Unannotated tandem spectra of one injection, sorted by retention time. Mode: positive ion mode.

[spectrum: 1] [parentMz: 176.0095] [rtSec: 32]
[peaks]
	76.997 (I=21)
	82.112 (I=5)
	86.004 (I=62)
	86.994 (I=14)
	94.932 (I=9)
	95.010 (I=100)
	104.013 (I=81)
	106.010 (I=10)
	107.000 (I=22)
	109.098 (I=11)
	115.062 (I=12)
	116.003 (I=14)
	116.996 (I=13)
	118.947 (I=8)
	125.009 (I=64)
	134.978 (I=8)
	146.006 (I=12)
//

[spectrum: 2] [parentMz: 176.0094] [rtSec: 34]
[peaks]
	71.088 (I=9)
	86.002 (I=12)
	86.999 (I=8)
	94.943 (I=7)
	95.009 (I=100)
	96.005 (I=10)
	104.014 (I=59)
	108.994 (I=7)
	116.005 (I=41)
	125.010 (I=10)
	129.007 (I=5)
	134.978 (I=5)
	146.007 (I=7)
//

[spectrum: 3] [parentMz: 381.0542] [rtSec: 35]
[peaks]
	107.014 (I=5)
	128.010 (I=6)
	134.972 (I=5)
	143.004 (I=10)
	152.985 (I=13)
	153.982 (I=5)
	163.028 (I=9)
	165.006 (I=5)
	170.997 (I=69)
	189.008 (I=76)
	207.015 (I=100)
	231.000 (I=7)
	249.013 (I=17)
	250.002 (I=9)
	267.017 (I=16)
	285.028 (I=7)
	303.043 (I=11)
	321.049 (I=6)
//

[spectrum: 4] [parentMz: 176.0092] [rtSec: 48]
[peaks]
	77.000 (I=10)
	86.004 (I=64)
	86.992 (I=25)
	87.992 (I=7)
	88.081 (I=12)
	95.007 (I=95)
	95.993 (I=13)
	97.004 (I=17)
	104.014 (I=100)
	110.010 (I=14)
	116.006 (I=54)
	125.010 (I=16)
	146.007 (I=49)
//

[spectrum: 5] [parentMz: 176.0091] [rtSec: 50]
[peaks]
	76.997 (I=9)
	79.019 (I=7)
	86.004 (I=43)
	86.991 (I=6)
	87.983 (I=12)
	95.009 (I=100)
	95.132 (I=8)
	104.013 (I=42)
	107.000 (I=6)
	107.992 (I=5)
	108.012 (I=7)
	116.005 (I=14)
	116.984 (I=6)
	118.945 (I=4)
	118.988 (I=5)
	120.008 (I=12)
	125.010 (I=28)
	137.007 (I=12)
	146.005 (I=16)
	164.083 (I=7)
//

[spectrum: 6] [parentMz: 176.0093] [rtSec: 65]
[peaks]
	86.004 (I=35)
	95.010 (I=100)
	96.002 (I=14)
	99.005 (I=19)
	104.018 (I=20)
	107.001 (I=8)
	107.992 (I=14)
	116.005 (I=26)
	118.950 (I=5)
	118.991 (I=6)
	120.966 (I=9)
	132.928 (I=8)
	138.975 (I=6)
	146.009 (I=16)
//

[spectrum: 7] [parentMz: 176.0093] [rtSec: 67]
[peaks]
	77.001 (I=13)
	77.986 (I=8)
	86.003 (I=36)
	86.995 (I=22)
	95.009 (I=100)
	98.000 (I=9)
	99.010 (I=9)
	104.014 (I=42)
	106.998 (I=7)
	107.016 (I=8)
	107.989 (I=9)
	113.020 (I=8)
	114.973 (I=6)
	115.913 (I=9)
	116.005 (I=56)
	116.077 (I=11)
	125.009 (I=24)
	138.975 (I=7)
	146.007 (I=7)
//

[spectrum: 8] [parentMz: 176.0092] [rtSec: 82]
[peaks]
	85.936 (I=4)
	86.003 (I=38)
	86.997 (I=15)
	95.009 (I=100)
	104.015 (I=33)
	107.003 (I=6)
	116.005 (I=19)
	125.011 (I=13)
	134.983 (I=7)
	146.006 (I=14)
//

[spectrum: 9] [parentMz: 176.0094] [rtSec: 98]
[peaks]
	76.997 (I=12)
	86.005 (I=43)
	86.994 (I=18)
	89.979 (I=8)
	95.008 (I=100)
	97.994 (I=8)
	102.953 (I=4)
	104.014 (I=58)
	105.015 (I=23)
	116.007 (I=61)
	116.145 (I=9)
	120.962 (I=6)
	136.963 (I=6)
	147.005 (I=8)
//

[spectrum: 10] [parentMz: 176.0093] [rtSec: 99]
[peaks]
	85.929 (I=16)
	86.003 (I=46)
	86.993 (I=11)
	95.006 (I=100)
	96.014 (I=13)
	97.994 (I=9)
	100.935 (I=10)
	104.014 (I=58)
	107.934 (I=9)
	116.005 (I=40)
	118.994 (I=19)
	125.008 (I=30)
	126.007 (I=9)
	136.943 (I=15)
	146.007 (I=38)
//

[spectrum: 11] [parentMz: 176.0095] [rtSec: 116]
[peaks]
	69.979 (I=5)
	76.998 (I=6)
	86.002 (I=49)
	86.993 (I=8)
	95.009 (I=100)
	95.130 (I=4)
	96.003 (I=5)
	103.954 (I=6)
	104.014 (I=56)
	116.006 (I=45)
	117.004 (I=8)
	126.004 (I=6)
//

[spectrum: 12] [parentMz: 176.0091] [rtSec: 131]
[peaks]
	85.943 (I=10)
	86.005 (I=11)
	86.070 (I=4)
	86.997 (I=25)
	95.010 (I=100)
	97.005 (I=5)
	104.016 (I=62)
	107.988 (I=6)
	116.006 (I=27)
	118.948 (I=5)
	127.003 (I=7)
	146.008 (I=24)
	156.984 (I=5)
//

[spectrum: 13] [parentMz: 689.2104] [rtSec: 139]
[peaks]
	151.075 (I=4)
	153.018 (I=56)
	154.023 (I=5)
	171.029 (I=13)
	177.055 (I=20)
	179.034 (I=5)
	303.087 (I=100)
	304.092 (I=14)
//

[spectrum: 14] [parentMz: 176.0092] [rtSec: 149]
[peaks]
	69.987 (I=7)
	77.000 (I=8)
	77.995 (I=4)
	78.993 (I=4)
	86.003 (I=32)
	95.009 (I=100)
	96.000 (I=9)
	99.004 (I=4)
	103.994 (I=5)
	104.015 (I=44)
	116.005 (I=29)
//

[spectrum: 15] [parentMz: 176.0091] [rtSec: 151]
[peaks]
	76.999 (I=7)
	85.938 (I=6)
	86.003 (I=7)
	86.992 (I=6)
	95.008 (I=100)
	96.000 (I=18)
	104.015 (I=75)
	116.005 (I=46)
	125.012 (I=10)
	146.007 (I=15)
//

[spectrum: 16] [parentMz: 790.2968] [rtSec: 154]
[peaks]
	81.069 (I=9)
	99.081 (I=12)
	120.082 (I=21)
	123.044 (I=8)
	167.072 (I=6)
	177.056 (I=5)
	195.049 (I=6)
	219.152 (I=7)
	235.081 (I=8)
	241.039 (I=14)
	244.090 (I=6)
	247.148 (I=8)
	259.053 (I=5)
	284.119 (I=6)
	285.028 (I=13)
	293.125 (I=5)
	306.116 (I=11)
	315.118 (I=16)
	321.107 (I=5)
	328.110 (I=100)
	329.114 (I=10)
	337.110 (I=16)
	347.075 (I=5)
	365.096 (I=6)
	482.175 (I=57)
	482.674 (I=22)
	483.178 (I=7)
	483.262 (I=9)
//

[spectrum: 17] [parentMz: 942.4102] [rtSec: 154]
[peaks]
	81.071 (I=18)
	99.080 (I=39)
	153.057 (I=5)
	163.040 (I=10)
	173.025 (I=4)
	189.055 (I=5)
	193.049 (I=33)
	195.026 (I=6)
	195.058 (I=4)
	205.048 (I=5)
	219.069 (I=7)
	221.045 (I=4)
	237.102 (I=4)
	266.088 (I=10)
	273.114 (I=44)
	274.121 (I=5)
	275.335 (I=4)
	285.028 (I=8)
	291.127 (I=65)
	292.131 (I=12)
	309.135 (I=100)
	310.137 (I=20)
	315.125 (I=10)
	328.111 (I=18)
	340.251 (I=5)
	426.220 (I=11)
	482.166 (I=7)
//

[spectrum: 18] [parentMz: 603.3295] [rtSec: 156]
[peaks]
	174.098 (I=9)
	189.068 (I=10)
	204.096 (I=7)
	216.089 (I=30)
	232.087 (I=12)
	233.129 (I=21)
	236.071 (I=7)
	237.045 (I=8)
	237.076 (I=18)
	245.130 (I=83)
	261.123 (I=27)
	281.053 (I=11)
	283.141 (I=7)
	337.193 (I=9)
	365.163 (I=8)
	367.205 (I=9)
	368.220 (I=8)
	369.183 (I=8)
	375.100 (I=39)
	376.106 (I=28)
	426.217 (I=10)
	465.276 (I=22)
	466.283 (I=13)
	525.306 (I=39)
	543.313 (I=100)
	544.311 (I=16)
	585.324 (I=10)
	603.333 (I=63)
//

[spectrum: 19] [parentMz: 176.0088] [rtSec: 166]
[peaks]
	77.000 (I=8)
	86.005 (I=65)
	86.988 (I=14)
	87.998 (I=4)
	95.009 (I=100)
	96.011 (I=9)
	104.015 (I=43)
	109.986 (I=7)
	116.006 (I=20)
	120.964 (I=5)
	125.011 (I=12)
	139.002 (I=9)
	146.010 (I=13)
//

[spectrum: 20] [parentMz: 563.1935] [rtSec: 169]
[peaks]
	117.071 (I=4)
	131.050 (I=14)
	145.028 (I=6)
	153.020 (I=70)
	154.021 (I=5)
	159.045 (I=5)
	173.062 (I=9)
	175.043 (I=9)
	177.056 (I=53)
	178.059 (I=6)
	179.036 (I=7)
	187.042 (I=13)
	189.056 (I=49)
	190.063 (I=5)
	201.056 (I=9)
	215.070 (I=6)
	243.104 (I=81)
	244.109 (I=10)
	261.113 (I=9)
	303.090 (I=100)
	304.095 (I=14)
//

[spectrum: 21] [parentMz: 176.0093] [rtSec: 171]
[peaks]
	74.989 (I=5)
	76.996 (I=5)
	86.004 (I=32)
	95.009 (I=100)
	95.997 (I=10)
	97.005 (I=6)
	104.015 (I=43)
	107.000 (I=6)
	108.016 (I=6)
	109.987 (I=5)
	116.007 (I=34)
//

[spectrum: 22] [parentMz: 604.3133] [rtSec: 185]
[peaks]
	119.083 (I=7)
	147.080 (I=28)
	199.076 (I=7)
	201.093 (I=10)
	201.128 (I=8)
	205.083 (I=10)
	217.073 (I=9)
	229.083 (I=8)
	232.092 (I=6)
	233.068 (I=9)
	244.099 (I=6)
	246.112 (I=27)
	262.107 (I=20)
	309.139 (I=6)
	318.150 (I=6)
	360.194 (I=6)
	378.210 (I=8)
	397.203 (I=7)
	420.257 (I=7)
	448.249 (I=22)
	466.260 (I=37)
	467.268 (I=18)
	508.277 (I=6)
	511.277 (I=17)
	526.284 (I=57)
	527.290 (I=13)
	544.297 (I=100)
	545.291 (I=19)
//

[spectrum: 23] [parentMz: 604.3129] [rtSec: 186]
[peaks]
	147.080 (I=28)
	189.089 (I=15)
	200.112 (I=10)
	201.137 (I=8)
	215.143 (I=8)
	217.076 (I=32)
	229.084 (I=11)
	231.087 (I=10)
	245.080 (I=8)
	246.114 (I=31)
	247.114 (I=13)
	262.110 (I=34)
	263.090 (I=10)
	278.114 (I=9)
	334.155 (I=17)
	362.177 (I=13)
	401.200 (I=8)
	403.220 (I=8)
	413.213 (I=9)
	448.245 (I=15)
	449.261 (I=9)
	465.245 (I=8)
	466.220 (I=8)
	466.261 (I=27)
	525.306 (I=9)
	526.290 (I=49)
	544.295 (I=100)
	545.307 (I=13)
//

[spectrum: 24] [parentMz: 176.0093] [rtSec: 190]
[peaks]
	76.996 (I=10)
	77.987 (I=5)
	86.004 (I=31)
	86.993 (I=4)
	95.009 (I=100)
	95.999 (I=11)
	102.956 (I=6)
	104.014 (I=36)
	106.999 (I=10)
	108.994 (I=8)
	116.006 (I=52)
	116.994 (I=7)
	125.013 (I=10)
	134.961 (I=4)
	145.919 (I=4)
	146.005 (I=8)
	147.003 (I=8)
//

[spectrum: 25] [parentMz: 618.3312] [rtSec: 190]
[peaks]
	176.070 (I=10)
	200.108 (I=9)
	209.153 (I=9)
	230.082 (I=9)
	245.105 (I=15)
	260.130 (I=21)
	322.139 (I=11)
	376.200 (I=11)
	394.202 (I=22)
	451.246 (I=12)
	454.246 (I=9)
	462.266 (I=12)
	465.259 (I=13)
	480.275 (I=40)
	481.283 (I=14)
	486.252 (I=24)
	500.261 (I=9)
	501.264 (I=11)
	504.260 (I=60)
	505.265 (I=16)
	518.279 (I=28)
	526.292 (I=13)
	540.302 (I=100)
	541.300 (I=22)
	558.306 (I=49)
	600.320 (I=66)
	601.324 (I=20)
	618.328 (I=94)
//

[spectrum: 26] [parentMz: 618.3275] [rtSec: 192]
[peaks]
	122.100 (I=15)
	169.098 (I=12)
	199.074 (I=12)
	231.092 (I=14)
	245.093 (I=13)
	260.125 (I=38)
	282.110 (I=13)
	308.136 (I=16)
	323.156 (I=14)
	327.139 (I=17)
	360.184 (I=13)
	365.179 (I=16)
	376.190 (I=16)
	448.248 (I=21)
	454.224 (I=16)
	469.266 (I=16)
	480.275 (I=23)
	486.252 (I=23)
	501.263 (I=16)
	504.263 (I=55)
	505.267 (I=13)
	519.291 (I=14)
	526.295 (I=22)
	540.295 (I=62)
	541.310 (I=15)
	558.310 (I=47)
	600.314 (I=58)
	618.330 (I=100)
//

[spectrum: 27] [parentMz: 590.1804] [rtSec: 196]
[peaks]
	113.094 (I=6)
	147.080 (I=6)
	152.030 (I=23)
	152.060 (I=6)
	161.035 (I=8)
	173.149 (I=5)
	179.047 (I=9)
	191.073 (I=7)
	211.071 (I=14)
	227.032 (I=8)
	229.085 (I=22)
	245.051 (I=14)
	248.063 (I=18)
	257.065 (I=31)
	285.038 (I=12)
	291.136 (I=5)
	303.055 (I=12)
	307.131 (I=6)
	321.063 (I=9)
	371.105 (I=100)
	372.110 (I=14)
	380.105 (I=9)
	387.146 (I=5)
	411.212 (I=12)
	471.239 (I=36)
	472.238 (I=17)
	493.250 (I=7)
	571.293 (I=6)
//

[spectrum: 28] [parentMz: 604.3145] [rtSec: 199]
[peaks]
	113.095 (I=9)
	147.081 (I=32)
	191.068 (I=16)
	200.108 (I=9)
	205.073 (I=9)
	217.075 (I=16)
	217.123 (I=14)
	233.070 (I=11)
	244.096 (I=9)
	245.080 (I=19)
	246.114 (I=35)
	262.106 (I=18)
	362.179 (I=13)
	419.255 (I=10)
	430.239 (I=9)
	437.266 (I=13)
	438.271 (I=17)
	448.250 (I=26)
	449.252 (I=11)
	465.262 (I=9)
	466.261 (I=59)
	467.265 (I=11)
	471.239 (I=66)
	472.240 (I=32)
	526.284 (I=51)
	527.280 (I=13)
	544.292 (I=100)
	545.298 (I=19)
//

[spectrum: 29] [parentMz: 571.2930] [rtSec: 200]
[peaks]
	113.099 (I=9)
	121.097 (I=6)
	133.099 (I=7)
	151.068 (I=7)
	191.069 (I=12)
	197.130 (I=17)
	214.128 (I=8)
	216.970 (I=9)
	231.100 (I=7)
	269.148 (I=8)
	293.122 (I=9)
	297.137 (I=10)
	305.157 (I=11)
	308.134 (I=9)
	339.153 (I=7)
	342.045 (I=9)
	350.680 (I=7)
	375.202 (I=7)
	377.177 (I=12)
	378.144 (I=9)
	385.163 (I=9)
	392.187 (I=6)
	423.187 (I=9)
	433.255 (I=7)
	450.973 (I=8)
	471.240 (I=100)
	472.237 (I=11)
	490.503 (I=9)
//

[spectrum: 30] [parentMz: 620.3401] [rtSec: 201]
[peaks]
	109.029 (I=8)
	147.082 (I=8)
	191.074 (I=6)
	233.116 (I=6)
	243.105 (I=7)
	323.125 (I=7)
	337.144 (I=11)
	338.150 (I=7)
	349.177 (I=7)
	351.190 (I=6)
	377.175 (I=6)
	395.188 (I=8)
	423.218 (I=11)
	435.255 (I=9)
	436.264 (I=7)
	441.225 (I=20)
	442.229 (I=11)
	453.264 (I=56)
	454.276 (I=7)
	501.250 (I=100)
	502.255 (I=63)
	503.258 (I=8)
	513.296 (I=7)
	525.286 (I=10)
	541.287 (I=12)
	542.282 (I=9)
	601.301 (I=30)
	602.308 (I=24)
//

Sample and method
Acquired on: Maxis II HD Bruker q-TOF
Study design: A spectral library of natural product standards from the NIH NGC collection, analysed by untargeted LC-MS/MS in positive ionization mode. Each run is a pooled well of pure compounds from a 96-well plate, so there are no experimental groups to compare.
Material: pentanedioic acid
Run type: standard
Title: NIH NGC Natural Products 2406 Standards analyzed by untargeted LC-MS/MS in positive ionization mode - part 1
